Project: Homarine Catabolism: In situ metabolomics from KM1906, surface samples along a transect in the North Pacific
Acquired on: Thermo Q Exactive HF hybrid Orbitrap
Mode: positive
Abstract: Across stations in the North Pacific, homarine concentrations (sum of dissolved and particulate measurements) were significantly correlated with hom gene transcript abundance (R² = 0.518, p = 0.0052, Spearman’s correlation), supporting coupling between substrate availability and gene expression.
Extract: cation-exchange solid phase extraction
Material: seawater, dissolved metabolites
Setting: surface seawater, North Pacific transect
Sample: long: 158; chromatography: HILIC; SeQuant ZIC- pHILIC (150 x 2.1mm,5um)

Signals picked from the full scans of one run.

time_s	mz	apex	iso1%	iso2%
75	218.937	1.4e4	-	-
76	84.058	3.0e4	-	-
77	78.956	1.7e4	-	-
78	420.332	2.0e4	-	-
78	381.384	1.8e4	-	-
78	154.086	1.7e4	-	-
78	198.149	1.7e4	-	-
78	166.144	1.5e4	-	-
80	234.185	3.2e4	-	-
81	350.327	1.5e4	-	-
82	216.067	1.5e4	-	-
82	391.961	1.5e4	-	-
83	355.368	2.1e4	-	-
83	88.022	1.8e4	-	-
83	129.139	1.8e4	-	-
85	391.073	3.5e4	-	-
85	213.185	1.5e4	-	-
85	367.997	1.4e4	-	-
85	554.176	4.4e4	-	-
85	628.195	4.2e4	-	-
85	629.195	3.2e4	56	-
85	702.214	2.9e4	66	-
85	555.176	2.6e4	-	-
85	371.101	2.4e4	-	-
86	480.157	3.6e4	42	-
86	776.233	2.2e4	-	-
87	389.112	3.2e4	-	-
87	560.471	1.9e4	-	-
87	60.058	1.7e4	-	-
87	406.139	1.6e4	-	-
87	117.066	1.6e4	-	-
89	223.064	3.1e4	-	-
89	297.082	1.9e4	-	-
89	532.440	1.8e4	-	-
90	312.041	2.4e4	-	-
90	166.050	1.5e4	-	-
91	473.265	5.8e4	39	-
91	281.138	2.6e4	-	-
91	360.180	2.3e4	-	-
91	182.190	2.1e4	-	-
91	262.144	2.0e4	-	-
91	307.096	1.8e4	-	-
91	364.197	1.8e4	-	-
92	488.301	4.6e4	-	-
93	119.086	5.5e4	-	-
93	387.180	1.6e4	-	-
94	264.144	6.6e4	-	-
94	462.275	3.3e4	-	-
94	225.185	1.5e4	-	-
95	222.170	4.5e4	-	-
95	209.013	2.4e4	-	-
96	91.030	6.5e4	-	-
96	205.144	6.0e4	-	-
96	171.138	4.6e4	-	-
96	237.185	2.7e4	-	-
97	294.952	6.8e4	-	-
97	335.978	3.5e4	-	-
97	105.045	3.5e4	-	-
97	157.122	3.1e4	-	-
97	292.223	2.7e4	-	-
97	404.207	2.4e4	-	-
97	293.195	2.4e4	-	-
97	134.097	2.2e4	-	-
97	249.148	2.0e4	-	-
97	272.222	2.0e4	-	-
97	239.164	1.9e4	-	-
97	179.143	1.6e4	-	-
97	250.165	1.5e4	-	-
98	195.138	5.0e4	-	-
98	313.996	5.0e4	-	-
98	287.179	4.3e4	-	-
98	255.159	4.2e4	-	-
98	120.056	3.0e4	-	-
98	106.066	2.6e4	-	-
98	280.212	2.6e4	-	-
98	116.053	2.4e4	-	-
98	192.123	2.3e4	-	-
98	84.056	2.3e4	-	-
98	167.143	1.9e4	-	-
99	235.154	5.5e4	-	-
99	316.188	4.3e4	-	-
99	197.154	3.8e4	-	-
99	252.181	3.5e4	-	-
99	221.117	3.0e4	-	-
99	185.154	2.9e4	-	-
99	213.148	2.8e4	-	-
99	680.481	2.7e4	-	-
99	272.143	2.7e4	-	-
99	244.154	2.7e4	-	-
99	266.196	2.6e4	-	-
99	391.961	2.5e4	-	-
99	288.217	2.4e4	-	-
99	288.181	2.1e4	-	-
99	219.138	2.0e4	-	-
99	123.055	1.9e4	-	-
99	280.176	1.7e4	-	-
99	128.144	1.6e4	-	-
100	300.217	7.1e4	-	-
100	192.138	6.6e4	-	-
100	188.128	5.6e4	-	-
100	272.186	5.5e4	-	-
100	225.148	4.4e4	-	-
100	217.162	3.9e4	-	-
100	105.070	3.5e4	-	-
100	238.165	3.4e4	-	-
100	159.030	3.3e4	-	-
100	140.011	3.1e4	-	-
100	396.916	3.0e4	-	-
100	221.138	2.9e4	-	-
100	71.050	2.9e4	-	-
100	309.227	2.8e4	-	-
100	129.091	2.5e4	-	-
100	382.130	2.4e4	-	-
100	155.070	2.3e4	-	-
100	209.117	2.1e4	-	-
100	216.123	2.1e4	-	-
100	214.144	2.0e4	-	-
100	310.222	2.0e4	-	-
100	193.159	1.8e4	-	-
101	171.102	6.7e4	-	-
101	111.081	6.4e4	-	-
101	98.985	6.2e4	-	-
101	109.065	5.9e4	-	-
101	261.121	5.4e4	-	-
101	123.081	5.1e4	-	-
101	252.217	4.0e4	-	-
101	211.169	3.0e4	-	-
101	223.133	3.0e4	-	-
101	206.140	2.6e4	-	-
101	111.044	2.5e4	-	-
101	258.170	2.3e4	-	-
101	107.049	2.3e4	-	-
101	260.222	2.2e4	-	-
101	189.148	2.2e4	-	-
101	258.206	2.2e4	-	-
101	177.091	2.0e4	-	-
101	227.201	1.8e4	-	-
101	294.206	1.7e4	-	-
101	304.176	1.6e4	-	-
102	183.138	6.5e4	-	-
102	173.081	6.4e4	-	-
102	262.165	5.5e4	-	-
102	172.170	5.0e4	-	-
102	200.165	4.3e4	-	-
102	178.123	4.0e4	-	-
102	250.051	3.8e4	-	-
102	229.072	3.7e4	-	-
102	177.149	3.6e4	-	-
102	77.039	3.2e4	-	-
102	237.091	2.9e4	-	-
102	173.165	2.9e4	-	-
102	193.122	2.7e4	-	-
102	179.107	2.7e4	-	-
102	215.164	2.6e4	-	-
102	353.936	2.4e4	-	-
102	147.102	2.3e4	-	-
102	204.123	2.3e4	-	-
102	205.123	2.3e4	-	-
102	203.107	2.2e4	-	-
102	246.206	2.2e4	-	-
102	260.186	2.0e4	-	-
102	223.169	1.8e4	-	-
102	254.139	1.8e4	-	-
102	343.154	1.8e4	-	-
103	211.133	5.4e4	-	-
103	169.086	5.3e4	-	-
103	227.164	4.4e4	-	-
103	274.201	3.8e4	-	-
103	181.086	3.1e4	-	-
103	273.254	2.8e4	-	-
103	207.138	2.7e4	-	-
103	268.212	2.7e4	-	-
103	160.023	2.6e4	-	-
103	177.112	2.6e4	-	-
103	214.180	2.5e4	-	-
103	222.149	2.1e4	-	-
103	256.166	1.9e4	-	-
103	225.134	1.8e4	-	-
103	302.196	1.6e4	-	-
103	170.027	6.7e4	-	-
103	97.065	5.1e4	-	-
103	101.096	4.4e4	-	-
103	157.086	2.9e4	-	-
103	121.029	2.2e4	-	-
104	251.128	7.3e4	-	-
104	208.154	6.9e4	-	-
104	123.117	6.8e4	-	-
104	209.154	5.3e4	-	-
104	83.086	4.7e4	-	-
104	233.117	4.0e4	-	-
104	197.117	3.7e4	-	-
104	241.227	3.4e4	-	-
104	148.097	3.4e4	-	-
104	232.191	3.2e4	-	-
104	135.081	3.1e4	-	-
104	204.102	2.9e4	-	-
104	238.123	2.9e4	-	-
104	243.207	2.8e4	-	-
104	268.154	2.6e4	-	-
104	153.127	2.5e4	-	-
104	228.160	2.4e4	-	-
104	233.078	2.3e4	-	-
104	296.243	2.2e4	-	-
104	192.102	1.6e4	-	-
105	151.112	6.7e4	-	-
105	186.149	4.8e4	-	-
105	131.107	3.7e4	-	-
105	127.112	3.4e4	-	-
105	164.107	3.3e4	-	-
105	227.338	2.9e4	-	-
105	326.181	2.2e4	-	-
105	135.117	2.0e4	-	-
106	165.091	4.2e4	-	-
106	105.045	3.7e4	-	-
106	169.134	2.3e4	-	-
106	286.053	2.2e4	-	-
106	216.123	2.1e4	-	-
107	166.144	5.6e4	-	-
107	179.128	4.6e4	-	-
107	237.170	3.5e4	-	-
107	150.091	3.2e4	-	-
107	124.112	3.1e4	-	-
107	226.144	2.4e4	-	-
108	135.096	4.8e4	-	-
108	218.139	4.8e4	-	-
108	168.138	4.6e4	-	-
108	137.096	2.9e4	-	-
108	474.894	2.5e4	-	-
108	147.080	2.4e4	-	-
108	290.196	1.9e4	-	-
109	146.118	6.5e4	-	-
109	141.091	6.3e4	-	-
109	217.191	5.4e4	-	-
109	318.238	4.5e4	-	-
109	130.123	3.7e4	-	-
109	176.107	3.3e4	-	-
109	268.179	3.1e4	-	-
109	133.101	3.1e4	-	-
109	173.117	2.1e4	-	-
109	314.148	2.1e4	-	-
110	136.076	6.7e4	-	-
110	432.281	5.8e4	-	-
110	149.096	4.2e4	-	-
110	196.118	4.0e4	-	-
110	182.154	3.0e4	-	-
110	203.062	2.8e4	-	-
110	211.108	2.2e4	-	-
110	237.196	2.0e4	-	-
111	331.214	7.1e4	-	-
111	238.201	6.8e4	-	-
111	117.091	4.8e4	-	-
111	171.138	4.2e4	-	-
111	93.070	3.2e4	-	-
111	332.220	3.1e4	-	-
111	367.332	3.0e4	-	-
111	288.113	2.7e4	-	-
111	238.180	2.3e4	-	-
111	232.154	2.2e4	-	-
111	298.030	2.2e4	-	-
111	208.133	1.9e4	-	-
111	273.147	1.9e4	-	-
111	157.170	1.8e4	-	-
112	229.228	5.3e4	-	-
112	139.075	5.1e4	-	-
112	166.123	4.0e4	-	-
112	240.065	3.6e4	-	-
112	218.175	3.4e4	-	-
112	223.154	2.9e4	-	-
112	183.149	2.7e4	-	-
112	242.223	2.3e4	-	-
112	318.180	2.2e4	-	-
112	371.327	1.8e4	-	-
113	348.248	6.7e4	31	-
113	121.101	6.6e4	-	-
113	302.185	6.0e4	-	-
113	133.084	4.8e4	-	-
113	154.123	4.0e4	-	-
113	301.178	3.6e4	-	-
113	327.201	3.0e4	-	-
113	174.149	2.6e4	-	-
113	338.056	1.8e4	-	-
113	225.134	1.7e4	-	-
114	182.139	5.6e4	-	-
114	287.162	4.8e4	-	-
114	324.167	3.8e4	-	-
114	389.258	2.8e4	-	-
114	165.102	2.6e4	-	-
114	159.113	2.4e4	-	-
114	103.076	1.9e4	-	-
115	128.107	7.1e4	-	-
115	115.076	6.1e4	-	-
115	162.091	4.6e4	-	-
115	284.174	4.1e4	-	-
115	314.181	3.7e4	-	-
115	156.081	2.6e4	-	-
115	170.154	2.5e4	-	-
116	182.060	6.3e4	-	-
116	158.060	6.0e4	-	-
116	125.036	3.9e4	-	-
116	299.162	3.2e4	-	-
116	260.186	2.2e4	-	-
116	212.128	2.1e4	-	-
116	428.276	1.8e4	-	-
116	125.060	6.0e4	-	-
116	127.075	3.2e4	-	-
116	138.055	2.8e4	-	-
116	133.086	2.5e4	-	-
116	111.117	2.3e4	-	-
116	144.927	1.8e4	-	-
116	151.087	1.6e4	-	-
117	152.107	5.3e4	-	-
117	187.144	4.5e4	-	-
117	270.155	3.3e4	-	-
117	196.154	3.1e4	-	-
117	81.070	2.7e4	-	-
117	215.175	2.3e4	-	-
117	278.903	2.3e4	-	-
117	71.069	2.0e4	-	-
117	180.175	1.8e4	-	-
117	183.030	1.6e4	-	-
118	179.128	5.8e4	-	-
118	222.091	5.6e4	-	-
118	298.157	4.3e4	-	-
118	708.512	4.2e4	-	-
118	105.045	4.1e4	-	-
118	342.107	4.0e4	-	-
118	198.113	3.1e4	-	-
118	285.147	2.6e4	-	-
118	313.176	2.4e4	-	-
118	360.180	2.3e4	-	-
118	285.180	2.2e4	-	-
118	148.039	2.0e4	-	-
118	262.165	1.9e4	-	-
119	125.096	4.9e4	-	-
119	192.160	3.8e4	-	-
119	121.086	3.0e4	-	-
119	112.051	2.6e4	-	-
119	124.112	2.5e4	-	-
119	84.058	2.3e4	-	-
119	229.155	2.0e4	-	-
119	68.050	1.8e4	-	-
120	339.088	2.5e4	-	-
120	123.097	2.3e4	-	-
120	212.033	2.1e4	-	-
120	209.138	1.9e4	-	-
120	296.170	1.9e4	-	-
121	108.045	2.1e4	-	-
122	148.076	4.8e4	-	-
122	296.141	4.3e4	-	-
122	220.154	2.9e4	-	-
122	85.065	2.9e4	-	-
122	138.085	2.8e4	-	-
122	284.206	2.0e4	-	-
122	183.169	1.7e4	-	-
123	141.113	6.4e4	-	-
123	111.044	4.5e4	-	-
123	207.092	4.1e4	-	-
123	238.086	3.4e4	-	-
123	475.298	2.6e4	-	-
123	680.480	1.7e4	-	-
124	196.076	4.8e4	-	-
124	135.080	1.4e4	-	-
125	343.295	6.1e4	-	-
125	466.982	4.2e4	-	-
125	155.070	4.0e4	-	-
125	244.264	2.9e4	-	-
125	127.039	2.9e4	-	-
125	191.091	2.8e4	-	-
125	179.118	2.6e4	-	-
125	208.133	2.5e4	-	-
125	192.096	2.3e4	-	-
125	181.134	2.1e4	-	-
126	117.103	6.7e4	-	-
126	513.134	5.8e4	-	-
126	490.058	5.0e4	-	-
126	183.055	4.5e4	-	-
126	359.209	3.8e4	-	-
126	196.087	2.6e4	-	-
126	355.368	2.5e4	-	-
126	299.149	2.0e4	-	-
126	209.013	1.9e4	-	-
126	357.098	1.6e4	-	-
127	145.076	5.8e4	-	-
127	158.071	4.9e4	-	-
127	264.115	3.6e4	-	-
127	312.229	3.4e4	-	-
127	150.027	3.1e4	-	-
127	249.066	2.0e4	-	-
127	150.128	1.6e4	-	-
128	155.118	7.0e4	-	-
128	344.207	6.0e4	-	-
128	189.113	4.2e4	-	-
128	160.133	3.7e4	-	-
128	115.089	3.5e4	-	-
128	182.139	3.0e4	-	-
128	133.086	2.8e4	-	-
128	134.071	2.5e4	-	-
128	84.058	2.5e4	-	-
128	137.107	1.5e4	-	-
129	186.055	6.7e4	-	-
